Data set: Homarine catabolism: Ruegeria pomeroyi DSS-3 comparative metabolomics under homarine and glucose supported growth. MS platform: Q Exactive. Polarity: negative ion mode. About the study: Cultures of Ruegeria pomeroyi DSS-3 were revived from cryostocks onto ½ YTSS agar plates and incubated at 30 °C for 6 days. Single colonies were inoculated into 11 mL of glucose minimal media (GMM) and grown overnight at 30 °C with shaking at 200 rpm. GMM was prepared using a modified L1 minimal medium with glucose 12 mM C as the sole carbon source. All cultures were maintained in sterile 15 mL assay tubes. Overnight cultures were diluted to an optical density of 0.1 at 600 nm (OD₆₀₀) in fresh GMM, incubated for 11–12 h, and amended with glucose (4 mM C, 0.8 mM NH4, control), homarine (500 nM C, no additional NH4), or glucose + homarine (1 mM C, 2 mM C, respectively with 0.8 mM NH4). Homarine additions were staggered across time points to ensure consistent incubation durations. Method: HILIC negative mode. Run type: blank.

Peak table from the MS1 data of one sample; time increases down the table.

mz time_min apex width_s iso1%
119.0603 24.59 1.2e5 75 -
222.0629 24.59 1.1e5 28 -
204.0773 24.59 8.7e4 20 -
151.0333 24.59 8.5e4 52 -
169.0512 24.59 7.4e4 8 -
174.0777 24.59 7.1e4 14 -
236.0787 24.61 1.1e5 36 -
119.0433 24.61 6.7e4 9 -
226.0474 24.61 6.4e4 25 -
121.0280 24.63 1.1e5 6 -
104.0341 24.64 1.3e5 30 -
143.0087 24.64 6.4e4 18 -
99.0552 24.66 1.6e5 56 -
152.0343 24.66 9.7e4 9 -
115.0219 24.66 9.3e4 13 -
226.7965 24.66 9.0e4 13 -
103.0290 24.66 8.6e4 53 -
154.0499 24.66 7.4e4 8 -
130.0328 24.66 5.1e4 8 -
115.0501 24.67 3.0e5 72 -
61.0012 24.67 2.9e5 4 -
61.1154 24.67 2.2e5 88 -
166.0250 24.67 2.1e5 58 -
138.0186 24.67 1.8e5 46 -
117.0294 24.67 1.5e5 34 -
178.0250 24.67 1.4e5 53 -
116.9273 24.67 1.0e5 7 -
198.0781 24.67 8.6e4 12 -
214.0809 24.67 8.1e4 10 -
139.0250 24.67 5.2e4 10 -
106.0159 24.69 1.5e5 10 -
88.0392 24.69 1.3e5 69 -
162.0412 24.69 1.2e5 6 -
169.0723 24.69 1.0e5 8 -
128.0536 24.69 8.4e4 11 -
152.0092 24.69 8.1e4 10 -
252.0738 24.69 7.9e4 13 -
131.0088 24.69 7.5e4 6 -
136.9982 24.69 6.7e4 4 -
177.0298 24.69 5.8e4 6 -
75.9933 24.70 1.0e5 51 -
242.0681 24.70 7.5e4 11 -
203.0933 24.70 7.0e4 5 -
148.0619 24.70 6.1e4 6 -
196.0359 24.72 1.2e5 6 -
181.0360 24.72 9.7e4 52 -
220.0726 24.72 4.5e4 5 -
108.0272 24.73 1.9e5 80 -
93.0275 24.73 1.5e5 57 -
193.0361 24.73 1.2e5 31 -
211.0831 24.73 9.3e4 15 -
180.9574 24.73 8.8e4 30 -
278.0894 24.73 8.4e4 14 -
195.0405 24.73 8.2e4 16 -
63.9612 24.73 7.4e4 10 -
127.0391 24.73 6.2e4 6 -
90.0184 24.75 2.2e5 13 -
123.0077 24.75 6.6e4 11 -
160.0248 24.75 4.8e4 7 -
134.9598 24.76 6.0e4 7 -
117.0179 24.78 2.3e5 15 -
283.0684 24.78 8.3e4 14 -
140.0536 24.80 6.4e4 11 -
154.0249 24.81 3.0e5 63 -
132.0193 24.81 3.0e5 48 -
198.0515 24.81 1.9e5 12 -
183.0404 24.81 1.7e5 64 -
113.0233 24.81 1.2e5 17 -
246.0629 24.81 6.3e4 4 -
92.0493 24.83 1.3e5 140 -
265.0943 24.83 4.9e4 4 -
96.0191 24.84 2.8e5 30 -
68.9970 24.84 1.0e5 29 -
231.0884 24.84 9.2e4 16 -
140.0092 24.84 7.9e4 11 -
119.0604 24.84 7.5e4 9 -
147.0190 24.86 1.6e5 28 -
129.0910 24.86 1.2e5 29 -
107.0602 24.86 7.9e4 5 -
106.0159 24.87 1.8e5 11 -
265.0577 24.87 7.4e4 5 -
192.0408 24.89 2.1e5 45 -
96.0442 24.89 1.4e5 56 -
297.0842 24.89 7.1e4 6 -
165.0409 24.90 3.4e5 62 -
209.0676 24.90 2.5e5 59 -
234.0631 24.90 7.8e4 14 -
111.0076 24.90 7.1e4 17 -
222.0630 24.90 7.0e4 4 -
122.0236 24.92 2.3e5 67 -
195.0518 24.92 2.1e5 27 -
80.0130 24.92 1.8e5 46 -
117.0294 24.92 1.7e5 16 -
124.0029 24.92 1.7e5 47 -
210.0516 24.92 1.5e5 61 -
148.0143 24.92 1.3e5 34 -
71.0239 24.92 1.2e5 8 -
80.0242 24.92 1.1e5 66 -
216.0522 24.92 9.0e4 6 -
70.0287 24.92 8.6e4 11 -
